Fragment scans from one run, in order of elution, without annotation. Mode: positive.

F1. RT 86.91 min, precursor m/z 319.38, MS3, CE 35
M/Z|Relative
108.9481|22.2
126.7059|65.9
133.1159|63.4
219.1893|100.0
270.9189|54.3
291.3929|54.4
301.4874|24.5

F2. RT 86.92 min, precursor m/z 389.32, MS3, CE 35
M/Z|Relative
121.0260|88.7
130.9426|75.6
135.1251|73.4
144.9477|87.5
147.0676|84.5
161.1156|100.0
173.0710|77.2
203.1002|86.8
215.2225|73.2
315.2509|84.8

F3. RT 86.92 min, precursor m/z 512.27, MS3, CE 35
M/Z|Relative
152.9785|7.0
175.0494|13.7
182.9823|7.0
192.1906|19.0
216.8801|7.2
229.1178|12.5
297.3231|8.3
315.2673|41.2
371.2549|14.3
469.3118|100.0

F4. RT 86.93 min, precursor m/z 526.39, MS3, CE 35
M/Z|Relative
157.1308|16.0
161.1885|6.0
162.8990|15.2
181.0008|100.0
213.2492|19.6
241.5085|5.9
269.5428|47.6
287.1891|8.3
467.5041|29.1
470.6797|5.7

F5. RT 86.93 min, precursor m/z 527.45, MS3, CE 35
M/Z|Relative
172.1364|22.8
181.0527|100.0
181.9894|16.2
188.0540|8.8
204.0461|6.4
269.0221|5.9
270.4171|42.1
277.9622|13.6
449.7729|12.2
468.3089|44.3

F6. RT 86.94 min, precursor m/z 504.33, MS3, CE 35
M/Z|Relative
154.7851|5.8
172.9534|3.2
245.3111|28.0
263.2665|100.0
350.3986|7.8
417.2098|37.1
444.4130|12.7
445.2404|4.4
476.3498|7.7
486.2890|6.7

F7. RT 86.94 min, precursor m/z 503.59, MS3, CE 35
M/Z|Relative
188.1218|5.8
245.2540|25.6
263.2065|80.3
332.3811|8.4
350.2303|8.8
417.1279|49.3
443.3374|22.6
444.3566|100.0
445.3692|18.0
476.2727|45.0

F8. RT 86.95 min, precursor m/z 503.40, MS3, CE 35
M/Z|Relative
443.5089|27.8
444.4060|100.0
467.0893|3.1

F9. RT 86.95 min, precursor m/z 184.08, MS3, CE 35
M/Z|Relative
59.9417|8.0
85.9641|100.0
124.9843|93.1
166.0804|7.2

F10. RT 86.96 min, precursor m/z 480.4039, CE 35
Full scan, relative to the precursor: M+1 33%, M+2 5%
M/Z|Relative
147.0834|51.5
161.1064|55.1
181.1832|44.9
203.2391|42.7
241.1383|69.6
255.0670|87.9
269.0719|92.0
295.0919|51.5
297.1067|65.2
311.3597|100.0

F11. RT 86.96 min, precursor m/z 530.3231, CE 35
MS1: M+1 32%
M/Z|Relative
389.3152|100.0
512.3845|4.5

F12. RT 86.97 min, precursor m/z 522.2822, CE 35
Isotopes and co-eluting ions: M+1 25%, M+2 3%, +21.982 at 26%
M/Z|Relative
184.0413|19.5
185.0397|4.5
263.2460|6.5
337.3908|20.0
417.1265|7.2
503.5923|46.2
504.3945|100.0

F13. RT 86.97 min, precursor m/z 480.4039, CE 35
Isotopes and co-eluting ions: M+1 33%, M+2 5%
M/Z|Relative
175.1240|87.6
189.2053|66.5
203.1357|59.8
217.2403|54.8
235.1906|52.0
241.1313|51.1
255.1380|63.9
269.2781|56.0
297.1523|52.7
301.3249|100.0

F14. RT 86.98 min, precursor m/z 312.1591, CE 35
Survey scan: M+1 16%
M/Z|Relative
111.9857|6.4
227.1033|100.0

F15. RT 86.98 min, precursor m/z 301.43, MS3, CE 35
M/Z|Relative
107.1998|46.8
133.1583|100.0
167.0704|15.8
175.2194|23.3
179.2848|39.3
219.3494|32.5
231.1264|38.8
232.8387|17.5
245.4647|21.0

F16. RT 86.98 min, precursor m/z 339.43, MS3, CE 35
M/Z|Relative
107.0270|23.5
135.0254|52.9
199.1684|44.8
219.4369|100.0
222.6075|28.4
240.9887|63.4

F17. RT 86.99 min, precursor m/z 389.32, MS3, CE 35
M/Z|Relative
131.0684|66.7
133.0177|73.6
135.0803|100.0
145.0473|66.0
146.9736|85.0
163.1019|67.4
173.0320|68.8
203.1702|95.1
297.2831|71.4
315.4436|98.2

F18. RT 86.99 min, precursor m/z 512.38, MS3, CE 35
M/Z|Relative
155.2583|10.0
226.7057|13.9
287.6389|14.5
293.1652|4.6
315.2929|42.6
341.5912|5.7
399.3544|6.9
414.6138|11.5
469.3835|100.0
483.4257|9.4

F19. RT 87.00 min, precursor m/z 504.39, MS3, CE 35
M/Z|Relative
155.0210|5.4
245.2687|25.6
263.1799|100.0
350.5030|6.9
416.7721|13.2
417.3869|31.9
445.4243|3.3
476.4110|6.8

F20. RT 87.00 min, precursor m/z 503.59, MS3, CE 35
M/Z|Relative
166.1198|11.3
245.2526|28.0
263.3310|100.0
322.4385|12.4
350.4584|13.5
417.1740|45.0
443.6851|44.1
444.3914|94.0
445.4109|11.2
476.3039|39.7

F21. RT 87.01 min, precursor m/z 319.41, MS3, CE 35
M/Z|Relative
121.2006|50.6
177.2342|23.0
180.8911|100.0
191.0018|41.6
197.2108|73.1
217.3032|14.2
301.3376|31.0

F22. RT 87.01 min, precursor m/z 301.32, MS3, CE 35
M/Z|Relative
90.8497|98.2
109.3377|50.7
147.0097|45.6
161.1851|20.6
204.8256|100.0
219.0472|74.5

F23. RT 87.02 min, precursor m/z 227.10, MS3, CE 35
M/Z|Relative
168.9681|39.7
197.0970|70.8
199.0999|100.0
209.0817|7.0

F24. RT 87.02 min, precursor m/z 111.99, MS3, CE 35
M/Z|Relative
68.7659|100.0
83.9735|42.7

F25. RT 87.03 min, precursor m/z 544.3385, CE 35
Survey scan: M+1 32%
M/Z|Relative
184.1044|12.0
526.4620|100.0

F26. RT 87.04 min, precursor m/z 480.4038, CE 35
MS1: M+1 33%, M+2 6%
M/Z|Relative
156.9701|42.0
160.9329|56.8
178.9881|40.2
203.1514|40.9
231.2100|36.6
241.0532|47.5
269.2779|71.2
296.9604|44.8
301.3287|100.0
325.2945|39.1

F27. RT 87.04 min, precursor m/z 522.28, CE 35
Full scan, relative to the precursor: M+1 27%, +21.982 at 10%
M/Z|Relative
184.0182|12.3
185.0532|3.3
263.2167|6.7
337.3444|19.9
417.1706|7.3
503.4988|30.2
504.2380|100.0

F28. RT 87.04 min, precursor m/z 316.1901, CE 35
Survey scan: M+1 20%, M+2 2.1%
M/Z|Relative
134.9940|27.9
187.1591|6.6
189.0886|5.0
194.1378|18.1
201.1329|8.6
213.1484|54.3
231.0303|100.0

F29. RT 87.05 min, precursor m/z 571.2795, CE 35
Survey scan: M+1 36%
M/Z|Relative
486.2579|100.0

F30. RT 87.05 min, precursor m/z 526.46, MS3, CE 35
M/Z|Relative
163.0970|13.4
171.1535|32.9
180.9688|100.0
189.2668|5.5
197.0619|9.5
199.0273|20.6
213.0701|5.2
235.0516|7.7
269.1935|24.8
467.5833|16.3

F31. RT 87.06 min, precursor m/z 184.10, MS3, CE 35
M/Z|Relative
59.6192|26.6
85.8905|100.0
125.0378|43.1

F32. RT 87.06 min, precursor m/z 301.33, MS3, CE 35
M/Z|Relative
119.1074|10.4
121.1527|14.3
135.0542|35.6
147.0555|50.0
173.5019|15.5
203.2939|21.3
211.3225|5.5
231.0022|100.0
273.1070|33.9

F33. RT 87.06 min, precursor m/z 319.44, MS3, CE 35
M/Z|Relative
207.1807|100.0
263.4261|45.0
277.3200|41.4
301.1822|44.8

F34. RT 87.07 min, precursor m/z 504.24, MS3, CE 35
M/Z|Relative
154.9158|7.1
245.2209|28.1
263.2818|100.0
307.0930|3.8
350.4592|7.1
417.1698|43.4
444.4096|14.6
476.4921|5.3

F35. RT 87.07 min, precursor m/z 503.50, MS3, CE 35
M/Z|Relative
201.1976|3.6
245.1306|10.5
263.2309|63.2
416.9937|9.0
443.3133|22.6
444.2963|100.0
445.3664|12.9
458.4568|7.6
476.3467|18.6
486.3701|6.5

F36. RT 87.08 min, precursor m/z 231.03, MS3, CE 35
M/Z|Relative
148.8293|3.4
186.9880|18.2
200.9642|7.4
203.0943|11.7
213.0806|100.0

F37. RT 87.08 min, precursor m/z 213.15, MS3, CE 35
M/Z|Relative
155.1385|22.3
183.1206|100.0
185.1167|22.7
193.3540|5.2

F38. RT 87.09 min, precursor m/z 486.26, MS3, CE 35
M/Z|Relative
286.2008|5.7
336.3030|5.2
373.2617|12.3
401.1829|18.3
458.2503|100.0

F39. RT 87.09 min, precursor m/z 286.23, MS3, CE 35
M/Z|Relative
134.9544|4.3
151.1301|4.5
173.2755|7.3
178.0900|5.6
201.0710|100.0
231.2417|10.0

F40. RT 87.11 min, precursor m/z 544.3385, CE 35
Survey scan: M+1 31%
M/Z|Relative
183.9376|13.3
526.4175|100.0

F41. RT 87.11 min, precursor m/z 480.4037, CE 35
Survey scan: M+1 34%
M/Z|Relative
207.1570|38.6
221.1507|41.3
231.2598|39.2
241.1602|36.1
255.1059|44.8
269.1038|35.4
283.2983|38.0
301.3341|100.0
319.3585|95.8
325.2695|42.1

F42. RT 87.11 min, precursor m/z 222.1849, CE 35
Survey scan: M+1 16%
M/Z|Relative
71.9293|8.7
80.9773|6.8
94.9481|26.1
97.9041|22.0
109.0152|14.4
124.0041|7.4
133.0233|17.4
151.0507|100.0
152.1009|8.6
168.1866|18.3

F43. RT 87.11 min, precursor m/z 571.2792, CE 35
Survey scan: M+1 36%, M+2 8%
M/Z|Relative
401.1987|3.0
458.2686|4.2
486.2405|100.0

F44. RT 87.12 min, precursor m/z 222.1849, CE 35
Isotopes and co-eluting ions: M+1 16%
M/Z|Relative
68.9069|12.2
81.0258|8.7
94.9900|36.9
108.9878|25.6
123.1111|12.4
133.1298|26.1
151.0343|100.0
154.0945|10.3
168.0222|75.5
182.0903|10.1

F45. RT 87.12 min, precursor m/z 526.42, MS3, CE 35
M/Z|Relative
152.5071|11.2
181.0616|100.0
187.3173|4.6
199.2531|8.0
235.0297|18.2
261.0581|10.3
269.2854|39.5
289.2560|9.0
439.4343|7.0
467.2436|57.0

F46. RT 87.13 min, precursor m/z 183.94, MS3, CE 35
M/Z|Relative
85.8927|100.0
125.0199|19.3
150.4649|5.8
165.9920|4.3

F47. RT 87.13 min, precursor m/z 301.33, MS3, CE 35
M/Z|Relative
118.9572|15.6
121.0487|65.9
135.1357|23.0
160.8531|50.6
191.2260|67.0
202.9406|50.5
205.0201|100.0
217.2058|44.6
219.0432|70.7
231.2711|82.0

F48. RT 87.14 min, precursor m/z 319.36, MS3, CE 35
M/Z|Relative
96.9768|8.3
205.2916|13.9
301.5345|100.0

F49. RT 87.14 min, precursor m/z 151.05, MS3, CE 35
M/Z|Relative
68.8729|7.7
91.1037|17.2
93.0029|30.2
94.9882|100.0
104.8684|25.0
107.0156|35.9
108.9807|54.8
122.9478|41.5
133.0186|59.8
140.3450|22.7

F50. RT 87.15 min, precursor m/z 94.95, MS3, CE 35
M/Z|Relative
67.0261|100.0

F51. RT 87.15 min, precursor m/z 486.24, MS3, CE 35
M/Z|Relative
201.1101|4.3
286.2461|4.5
310.2580|3.7
312.4667|3.6
357.1151|5.3
359.1282|4.4
373.1483|19.1
401.0883|28.8
458.2449|100.0
468.3015|7.7

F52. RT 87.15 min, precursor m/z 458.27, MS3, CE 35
M/Z|Relative
204.6774|4.9
307.4300|17.3
310.3037|4.3
331.0843|55.8
336.3234|67.7
345.0565|6.2
373.3244|100.0
375.0289|4.6

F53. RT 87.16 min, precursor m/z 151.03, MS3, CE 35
M/Z|Relative
67.6893|9.2
80.9875|9.8
82.6960|9.8
91.0252|23.1
92.8870|88.9
94.8961|55.4
105.0187|8.3
109.1185|39.1
123.2152|33.3
133.0446|100.0

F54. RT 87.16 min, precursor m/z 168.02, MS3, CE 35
M/Z|Relative
79.8271|20.5
80.7562|20.3
83.9756|73.3
97.9207|32.1
100.0934|21.9
108.9290|20.5
123.0407|100.0
133.0776|23.4
150.0343|19.9
150.8979|87.4

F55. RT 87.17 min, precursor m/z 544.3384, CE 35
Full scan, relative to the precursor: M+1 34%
M/Z|Relative
184.0202|12.0
526.3872|100.0

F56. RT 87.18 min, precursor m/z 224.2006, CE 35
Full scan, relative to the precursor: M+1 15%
M/Z|Relative
78.8937|7.2
94.9935|27.7
105.0355|9.1
107.0771|9.6
109.0222|17.6
123.1343|15.3
133.0242|14.8
151.0477|100.0
153.9060|12.9
168.0836|64.6

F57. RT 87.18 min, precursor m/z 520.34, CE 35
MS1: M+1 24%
M/Z|Relative
184.0885|83.8
502.4547|100.0

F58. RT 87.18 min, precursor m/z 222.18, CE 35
M/Z|Relative
92.9465|9.2
94.9461|31.2
97.9484|22.6
109.0342|14.6
123.9610|10.5
133.0394|20.2
151.0007|100.0
168.1378|12.8
194.2399|8.4
204.1086|8.7

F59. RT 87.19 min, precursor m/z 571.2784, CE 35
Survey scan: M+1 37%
M/Z|Relative
286.2637|3.4
401.2156|4.9
458.3116|5.9
468.2568|3.6
486.2130|100.0

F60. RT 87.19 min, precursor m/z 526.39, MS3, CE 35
M/Z|Relative
157.1686|14.3
166.1273|10.0
180.9819|100.0
196.6594|5.9
203.1159|6.6
213.2413|6.6
235.2060|5.6
269.3469|25.4
439.4881|9.3
467.2954|27.0

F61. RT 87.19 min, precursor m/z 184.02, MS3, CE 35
M/Z|Relative
59.9548|29.0
70.7817|8.7
86.0035|99.2
124.9712|100.0

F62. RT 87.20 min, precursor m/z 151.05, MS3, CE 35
M/Z|Relative
69.0315|10.8
80.8997|26.7
90.9606|16.4
94.8999|100.0
104.6956|10.9
106.9506|11.1
109.0838|6.2
123.0919|68.1
133.0223|82.6

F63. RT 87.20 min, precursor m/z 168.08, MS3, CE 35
M/Z|Relative
80.8884|23.6
98.1285|13.0
99.8461|14.3
108.9160|60.7
112.0089|11.4
123.1040|100.0
133.1808|6.5
140.4049|8.1
149.9174|6.4
150.9680|31.9

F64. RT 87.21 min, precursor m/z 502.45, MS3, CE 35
M/Z|Relative
161.3116|4.2
264.3706|3.1
443.3108|100.0

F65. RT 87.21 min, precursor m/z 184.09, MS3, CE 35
M/Z|Relative
60.0205|9.6
86.0390|100.0
124.9356|41.0
166.1185|10.7

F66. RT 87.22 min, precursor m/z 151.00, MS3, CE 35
M/Z|Relative
69.0556|15.8
73.3077|18.3
80.7743|32.2
82.8881|9.3
93.1166|16.6
94.9628|89.5
107.0851|9.0
108.9846|13.9
123.2051|21.2
133.0214|100.0

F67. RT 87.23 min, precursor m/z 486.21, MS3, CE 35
M/Z|Relative
192.1628|6.5
279.2066|6.1
336.3557|8.3
338.2349|5.0
357.2625|17.4
373.2354|24.2
383.3399|8.0
401.2312|71.7
458.2384|100.0
468.3163|21.9

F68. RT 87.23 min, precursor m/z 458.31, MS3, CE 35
M/Z|Relative
251.2163|12.3
263.4821|14.2
281.0563|16.3
284.0981|7.0
331.2211|65.6
336.3362|90.0
345.2122|40.6
355.2880|18.6
373.1165|100.0
375.2826|13.5

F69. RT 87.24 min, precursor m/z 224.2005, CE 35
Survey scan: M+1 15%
M/Z|Relative
80.9496|14.1
92.9720|8.0
94.8907|27.7
107.0677|6.7
109.0340|22.0
122.9479|15.7
133.0800|30.3
151.0477|100.0
154.1440|12.5
168.1429|67.5

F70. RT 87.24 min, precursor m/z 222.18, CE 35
M/Z|Relative
71.9480|7.5
80.9641|7.6
94.8742|29.3
97.8684|23.4
109.0648|12.1
123.9959|10.9
133.0840|20.3
151.0419|100.0
168.1269|10.1
204.1442|11.1

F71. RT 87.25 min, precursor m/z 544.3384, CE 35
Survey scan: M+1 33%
M/Z|Relative
184.0001|16.9
526.4119|100.0
527.4896|48.0

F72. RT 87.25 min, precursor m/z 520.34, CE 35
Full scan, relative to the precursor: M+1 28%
M/Z|Relative
184.0090|75.8
502.4802|100.0

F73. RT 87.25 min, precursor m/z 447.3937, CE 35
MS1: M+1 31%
M/Z|Relative
224.2378|100.0

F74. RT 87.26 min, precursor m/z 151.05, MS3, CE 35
M/Z|Relative
66.9328|22.8
68.9378|14.7
80.8809|11.7
82.8911|24.3
93.0245|27.2
94.9328|100.0
107.0166|52.8
109.0283|20.4
122.9805|38.7
133.1286|83.2

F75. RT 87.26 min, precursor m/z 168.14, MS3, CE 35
M/Z|Relative
57.9246|19.9
81.0703|12.2
84.9236|9.9
94.9905|19.0
100.0235|10.5
109.1085|60.4
111.9190|19.6
123.0717|100.0
132.9837|19.6
151.0713|42.5

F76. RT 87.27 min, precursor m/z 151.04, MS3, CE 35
M/Z|Relative
66.9392|12.8
78.9318|24.6
81.0095|17.1
83.0324|6.9
93.0489|47.3
94.9111|100.0
97.0368|9.0
108.9766|32.1
122.8915|24.1
133.1338|71.7

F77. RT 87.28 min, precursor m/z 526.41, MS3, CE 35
M/Z|Relative
162.8238|9.2
171.2651|8.9
178.8003|10.8
180.9828|100.0
187.0842|7.4
199.2394|16.3
235.1297|16.3
269.2757|25.4
467.3237|32.9
468.5044|9.7

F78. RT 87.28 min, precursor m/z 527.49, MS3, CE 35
M/Z|Relative
162.9130|5.7
181.0280|100.0
181.9934|5.9
227.3392|5.6
235.1168|6.0
270.3889|23.6
302.1790|7.5
308.3444|7.8
440.7380|5.7
468.2288|18.4

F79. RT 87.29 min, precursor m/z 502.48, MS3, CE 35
M/Z|Relative
163.0266|4.0
307.3059|3.1
319.2870|4.4
443.2838|100.0

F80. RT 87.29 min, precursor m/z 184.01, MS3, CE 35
M/Z|Relative
60.0399|4.2
86.0009|100.0
125.0001|51.3
165.9754|5.4

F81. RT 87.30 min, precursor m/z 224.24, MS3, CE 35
M/Z|Relative
68.8963|23.8
82.9595|68.2
94.9715|54.5
105.1098|17.0
111.7932|20.8
122.9958|47.3
133.0560|52.1
151.0724|100.0
168.0423|85.6
196.1242|20.5

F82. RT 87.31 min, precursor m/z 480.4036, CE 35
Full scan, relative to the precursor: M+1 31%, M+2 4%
M/Z|Relative
175.1310|48.7
189.2033|70.5
241.0939|46.2
255.3054|43.2
269.0728|38.9
283.2243|52.2
295.0403|41.0
301.3088|100.0
319.3391|51.9
339.2031|54.0

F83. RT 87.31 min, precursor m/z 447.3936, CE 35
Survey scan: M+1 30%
M/Z|Relative
224.2468|100.0

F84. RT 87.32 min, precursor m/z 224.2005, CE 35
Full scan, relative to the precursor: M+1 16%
M/Z|Relative
94.9689|19.3
95.9212|26.0
109.0257|21.1
109.9082|24.7
124.0323|18.4
134.0127|17.0
150.9927|65.4
152.0509|100.0
167.9977|24.6
169.1436|66.5

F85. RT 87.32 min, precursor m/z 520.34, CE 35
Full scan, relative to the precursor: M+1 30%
M/Z|Relative
184.0808|70.7
502.3788|100.0

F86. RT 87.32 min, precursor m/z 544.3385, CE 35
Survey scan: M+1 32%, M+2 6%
M/Z|Relative
183.9823|15.4
526.4326|100.0
527.4717|51.7

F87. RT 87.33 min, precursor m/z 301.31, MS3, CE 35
M/Z|Relative
104.8556|45.2
120.8547|31.9
205.0677|65.2
217.1700|100.0
219.2783|31.3
259.1373|12.5

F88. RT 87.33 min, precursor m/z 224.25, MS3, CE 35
M/Z|Relative
80.7351|5.7
83.0136|6.6
93.0486|16.6
94.9024|46.9
108.8992|29.2
123.1629|8.3
133.0708|8.3
151.0191|100.0
154.0130|13.7
168.0450|97.9

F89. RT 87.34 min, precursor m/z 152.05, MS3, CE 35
M/Z|Relative
66.9778|15.6
84.2710|9.3
92.8782|21.7
94.1724|14.6
94.9729|19.8
95.9634|21.4
109.0928|27.4
110.0520|22.5
123.0543|16.1
134.1479|100.0

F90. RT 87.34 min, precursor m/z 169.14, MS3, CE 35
M/Z|Relative
86.1497|17.0
99.8303|8.6
107.8819|12.7
109.0574|13.7
109.9058|47.6
112.0576|15.9
123.9372|100.0
133.1938|19.1
133.9779|9.5
152.0524|79.8

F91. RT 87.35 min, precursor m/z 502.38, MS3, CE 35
M/Z|Relative
162.8452|4.5
263.1389|3.8
443.3842|100.0

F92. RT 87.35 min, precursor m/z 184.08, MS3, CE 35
M/Z|Relative
59.9122|16.1
85.9742|100.0
124.9403|52.2
165.9038|3.8

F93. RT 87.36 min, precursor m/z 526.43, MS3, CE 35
M/Z|Relative
171.0672|8.0
175.2658|4.5
181.0712|100.0
199.1701|3.9
203.1415|6.8
213.0308|4.8
235.0869|16.5
269.2656|23.6
439.4890|10.6
467.1962|25.6

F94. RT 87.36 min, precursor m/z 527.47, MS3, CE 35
M/Z|Relative
180.9630|100.0
181.9926|13.3
184.0260|14.2
186.2877|36.7
202.9258|24.3
269.0757|13.5
270.4093|26.1
440.1303|30.9
468.2503|47.6
490.2071|19.9

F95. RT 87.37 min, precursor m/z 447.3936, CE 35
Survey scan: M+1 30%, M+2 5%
M/Z|Relative
224.2298|100.0

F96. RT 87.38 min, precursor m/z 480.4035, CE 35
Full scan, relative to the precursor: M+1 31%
M/Z|Relative
157.0531|64.9
175.1329|57.6
217.1084|58.3
231.1553|54.5
241.1388|75.9
249.3148|58.9
277.2010|60.9
283.2405|55.1
319.3639|79.2
339.3557|100.0

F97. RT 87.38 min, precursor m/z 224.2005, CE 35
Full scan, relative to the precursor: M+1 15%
M/Z|Relative
80.8939|16.4
95.0100|29.6
110.0550|16.1
123.9766|18.8
133.0589|15.3
134.1103|18.6
151.0630|57.8
152.1069|100.0
168.1387|32.1
169.0821|76.3

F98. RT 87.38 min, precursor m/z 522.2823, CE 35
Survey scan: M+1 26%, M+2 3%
M/Z|Relative
184.0196|6.4
263.1783|6.1
337.3129|18.1
417.2001|8.5
503.5699|15.5
504.2242|100.0

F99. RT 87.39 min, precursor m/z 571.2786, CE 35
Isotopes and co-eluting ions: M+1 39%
M/Z|Relative
192.1197|6.1
286.2767|5.8
338.2073|7.7
401.1287|10.6
458.2906|8.3
468.2776|8.5
469.3183|3.5
486.1552|100.0
487.2991|32.4

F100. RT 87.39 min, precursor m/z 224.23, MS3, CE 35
M/Z|Relative
68.8310|26.1
81.0037|15.2
94.8674|30.3
107.0268|9.9
109.0122|14.6
123.0596|22.9
133.0987|16.9
151.0878|100.0
154.1623|15.3
168.0793|74.0

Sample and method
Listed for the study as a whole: food metagenome, blank sample
Instrument: LTQ-FT (Thermo Fisher Scientific)
This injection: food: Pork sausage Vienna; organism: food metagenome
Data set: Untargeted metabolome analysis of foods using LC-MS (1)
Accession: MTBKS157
